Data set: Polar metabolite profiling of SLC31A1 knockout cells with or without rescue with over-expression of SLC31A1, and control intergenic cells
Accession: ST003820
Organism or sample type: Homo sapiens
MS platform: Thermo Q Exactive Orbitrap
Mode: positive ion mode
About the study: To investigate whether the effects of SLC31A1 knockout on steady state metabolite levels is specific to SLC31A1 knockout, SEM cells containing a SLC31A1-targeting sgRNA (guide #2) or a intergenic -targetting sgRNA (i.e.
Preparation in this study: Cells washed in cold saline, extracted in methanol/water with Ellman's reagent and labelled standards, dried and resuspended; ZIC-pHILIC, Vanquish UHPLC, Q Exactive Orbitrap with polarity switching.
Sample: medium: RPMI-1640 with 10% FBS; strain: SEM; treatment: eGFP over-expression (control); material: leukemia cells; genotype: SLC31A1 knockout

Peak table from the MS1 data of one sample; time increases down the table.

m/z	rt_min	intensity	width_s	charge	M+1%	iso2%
709.649	11.47	2.4e6	34	1	50	-
621.319	11.47	2.1e6	27	-	-	-
827.756	11.47	1.9e6	26	-	-	-
484.277	11.47	1.8e6	18	1	23	-
828.758	11.47	1.6e6	30	-	-	-
621.570	11.47	1.6e6	27	-	-	-
621.194	11.47	1.6e6	29	2	45	-
828.925	11.47	8.6e5	26	-	-	-
621.069	11.47	6.5e5	29	-	-	-
375.115	11.47	5.9e5	11	-	-	-
431.102	11.47	5.9e5	13	-	-	-
993.908	11.47	5.9e5	35	-	-	-
204.153	11.47	5.5e5	18	-	-	-
994.108	11.47	5.2e5	18	-	-	-
161.128	11.47	5.1e5	51	-	-	-
427.095	11.47	4.4e5	11	-	-	-
78.881	11.47	2.7e5	29	-	-	-
829.256	11.47	2.6e5	26	3	111	-
316.114	11.47	2.5e5	14	-	-	-
78.897	11.47	2.2e5	27	-	-	-
158.045	11.47	2.0e5	18	-	-	-
78.880	11.47	2.0e5	30	-	-	-
143.118	11.47	1.9e5	62	-	-	-
92.009	11.47	1.8e5	27	-	-	-
125.071	11.50	7.3e5	171	-	-	-
993.306	11.50	6.4e5	32	1	45	-
404.025	11.52	7.6e5	13	-	-	-
144.102	11.52	3.5e5	56	-	-	-
828.591	11.58	2.5e6	35	-	-	-
505.069	11.58	2.0e6	6	-	-	-
132.077	11.58	1.3e6	6	-	-	-
298.097	11.58	1.2e6	6	-	-	-
993.507	11.58	9.5e5	32	-	-	-
171.076	11.58	9.2e5	6	-	-	-
231.097	11.58	7.7e5	8	-	-	-
73.076	11.58	7.3e5	6	-	-	-
712.076	11.58	6.2e5	10	-	-	-
131.118	11.58	5.8e5	6	-	-	-
206.055	11.58	5.6e5	6	-	-	-
766.620	11.58	4.7e5	10	-	-	-
159.076	11.58	4.2e5	10	-	-	-
830.841	11.58	4.0e5	10	-	-	-
711.221	11.58	3.8e5	13	-	-	-
830.922	11.58	3.2e5	10	-	-	-
154.073	11.58	3.0e5	6	-	-	-
894.420	11.58	2.8e5	8	-	-	-
831.753	11.58	2.8e5	8	-	-	-
703.507	11.58	2.7e5	11	-	-	-
710.935	11.58	2.6e5	29	-	-	-
832.419	11.58	2.6e5	13	-	-	-
894.252	11.58	2.2e5	19	-	-	-
622.070	11.58	2.1e5	8	-	-	-
170.092	11.58	2.1e5	132	-	-	-
746.099	11.58	2.0e5	34	-	-	-
204.044	11.58	2.0e5	16	-	-	-
78.913	11.58	1.9e5	26	-	-	-
399.145	11.58	1.8e5	26	-	-	-
92.008	11.58	1.8e5	29	-	-	-
78.896	11.58	1.8e5	32	-	-	-
703.648	11.58	1.7e5	21	-	-	-
621.820	11.60	5.1e5	22	-	-	-
711.076	11.60	3.0e5	27	-	-	-
263.087	11.60	2.4e5	11	-	-	-
291.082	11.60	2.0e5	11	-	-	-
336.140	11.60	1.9e5	8	-	-	-
229.045	11.60	1.8e5	14	-	-	-
290.146	11.63	8.9e5	11	-	-	-
238.056	11.63	7.0e5	11	-	-	-
181.008	11.63	4.9e5	35	-	-	-
177.102	11.63	3.5e5	42	-	-	-
621.946	11.63	2.9e5	32	-	-	-
137.046	11.63	2.4e5	77	-	-	-
829.755	11.63	2.0e5	26	-	-	-
313.064	11.63	2.0e5	13	-	-	-
260.040	11.66	5.2e5	16	-	-	-
712.362	11.66	2.9e5	13	-	-	-
712.650	11.66	2.3e5	16	-	-	-
160.076	11.68	1.7e6	38	1	11	-
146.165	11.74	1.7e6	26	1	8	-
205.155	11.76	4.9e5	14	-	-	-
129.139	11.76	2.7e5	24	-	-	-
343.085	11.79	4.2e5	13	-	-	-
340.081	11.79	3.2e5	13	-	-	-
344.109	11.82	7.0e5	14	1	16	-
258.110	11.85	1.5e6	6	-	-	-
505.069	11.85	7.4e5	6	-	-	-
131.053	11.85	4.1e5	6	-	-	-
712.507	11.85	3.0e5	35	-	-	-
830.675	11.85	2.2e5	19	-	-	-
418.014	11.85	2.1e5	14	-	-	-
333.043	11.85	1.8e5	14	-	-	-
224.998	11.87	2.1e5	13	-	-	-
208.081	11.87	1.7e5	11	-	-	-
238.038	11.90	1.2e6	10	-	-	-
268.066	11.90	5.5e5	14	-	-	-
270.059	11.90	5.0e5	11	-	-	-
144.987	11.90	3.7e5	13	-	-	-
252.071	11.90	2.1e5	10	-	-	-
300.069	11.90	1.9e5	11	-	-	-
248.076	11.93	2.7e6	11	1	11	-
454.097	11.93	6.1e5	14	1	16	-
293.134	11.93	4.1e5	11	-	-	-
635.142	11.93	4.1e5	13	-	-	-
289.066	11.93	2.1e5	18	-	-	-
277.103	11.95	1.3e6	13	1	10	-
619.167	11.95	1.3e6	13	1	18	-
278.087	11.95	9.4e5	11	1	16	-
352.054	11.95	7.8e5	14	1	13	-
616.163	11.95	7.2e5	13	1	22	11
238.055	11.95	4.9e5	14	-	-	-
259.092	11.95	3.6e5	14	-	-	-
230.066	11.95	3.2e5	14	-	-	-
669.079	11.95	1.8e5	16	-	-	-
590.090	11.98	3.1e5	13	-	-	-
307.084	11.98	3.0e5	13	-	-	-
236.051	11.98	2.9e5	11	-	-	-
308.091	11.98	2.7e5	24	-	-	-
82.014	11.98	2.5e5	18	-	-	-
280.066	11.98	1.7e5	16	-	-	-
123.040	12.01	2.7e6	16	1	12	12
164.067	12.01	1.5e6	19	1	12	14
195.025	12.01	1.2e6	11	-	-	-
156.991	12.01	3.8e5	14	-	-	-
141.051	12.01	3.5e5	24	-	-	-
244.191	12.01	3.2e5	415	-	-	-
217.045	12.01	3.2e5	13	-	-	-
228.975	12.01	3.1e5	11	-	-	-
322.077	12.01	2.7e5	14	-	-	-
323.074	12.01	2.1e5	14	-	-	-
239.139	12.03	1.8e6	450	-	-	-
686.972	12.03	1.8e5	13	-	-	-
263.087	12.09	2.6e6	13	1	9	-
547.972	12.09	2.5e6	14	1	25	15
245.077	12.09	1.2e6	13	1	9	-
523.972	12.09	1.2e6	14	1	22	14
524.956	12.09	6.0e5	14	-	-	-
340.028	12.09	3.0e5	32	-	-	-
261.072	12.09	2.7e5	13	-	-	-
124.042	12.09	1.8e5	19	-	-	-
506.944	12.11	2.7e6	13	1	25	15
249.072	12.11	1.1e6	11	1	9	-
528.926	12.11	3.2e5	16	1	29	-
569.954	12.11	2.0e5	16	-	-	-
528.942	12.11	2.0e5	14	-	-	-
444.032	12.14	2.5e6	16	1	11	-
823.763	12.14	2.0e5	8	-	-	-
466.014	12.19	2.3e5	18	-	-	-
185.092	12.19	2.0e5	43	-	-	-
284.197	12.22	8.5e5	193	-	-	-
310.009	12.25	3.6e5	13	-	-	-
142.938	12.25	3.4e5	11	-	-	-
264.071	12.25	2.3e5	32	-	-	-
292.982	12.25	2.3e5	13	-	-	-
262.888	12.25	2.0e5	8	-	-	-
185.128	12.27	3.0e5	26	-	-	-
155.081	12.27	2.9e5	37	-	-	-
154.044	12.27	2.9e5	451	-	-	-
341.003	12.27	2.3e5	18	-	-	-
164.920	12.27	2.0e5	13	-	-	-
322.993	12.27	1.8e5	13	-	-	-
297.057	12.30	3.0e5	15	-	-	-
127.061	12.30	2.8e5	109	-	-	-
256.030	12.30	2.4e5	13	-	-	-
364.203	12.33	6.1e5	18	2	39	-
215.016	12.33	2.4e5	11	-	-	-
369.250	12.35	2.0e6	21	1	20	-
505.960	12.38	1.8e6	15	1	25	16
546.988	12.38	4.6e5	15	1	15	-
527.941	12.41	3.9e5	15	-	-	-
522.988	12.41	3.5e5	15	-	-	-
357.249	12.41	1.8e5	26	-	-	-
606.085	12.46	3.4e5	13	-	-	-
191.139	12.52	2.4e5	18	-	-	-
351.151	12.57	2.8e6	11	1	14	-
633.161	12.57	7.8e5	10	1	30	-
437.188	12.57	3.2e5	10	-	-	-
289.067	12.57	3.0e5	13	-	-	-
288.082	12.57	2.9e5	13	-	-	-
115.087	12.60	1.8e6	15	1	5	-
112.050	12.60	1.1e6	39	-	-	-
350.057	12.60	4.7e5	13	-	-	-
70.065	12.60	3.2e5	24	-	-	-
159.040	12.60	2.6e5	11	-	-	-
279.159	12.60	2.1e5	446	-	-	-
539.163	12.60	1.8e5	8	-	-	-
189.135	12.65	4.5e5	15	-	-	-
208.045	12.65	1.7e5	15	-	-	-
129.139	12.73	9.5e5	29	-	-	-
243.158	12.73	5.8e5	21	-	-	-
112.112	12.73	4.3e5	37	-	-	-
424.102	12.76	6.6e5	13	1	13	-
133.105	12.76	5.9e5	91	-	-	-
218.186	12.81	7.5e5	29	1	12	-
243.965	12.84	9.5e5	21	1	9	-
234.077	12.84	7.8e5	42	-	-	-
261.121	12.84	4.6e5	45	1	12	-
464.941	12.84	3.6e5	19	-	-	-
284.992	12.84	3.2e5	19	-	-	-
250.051	12.84	3.0e5	44	-	-	-
130.086	12.87	2.5e5	34	-	-	-
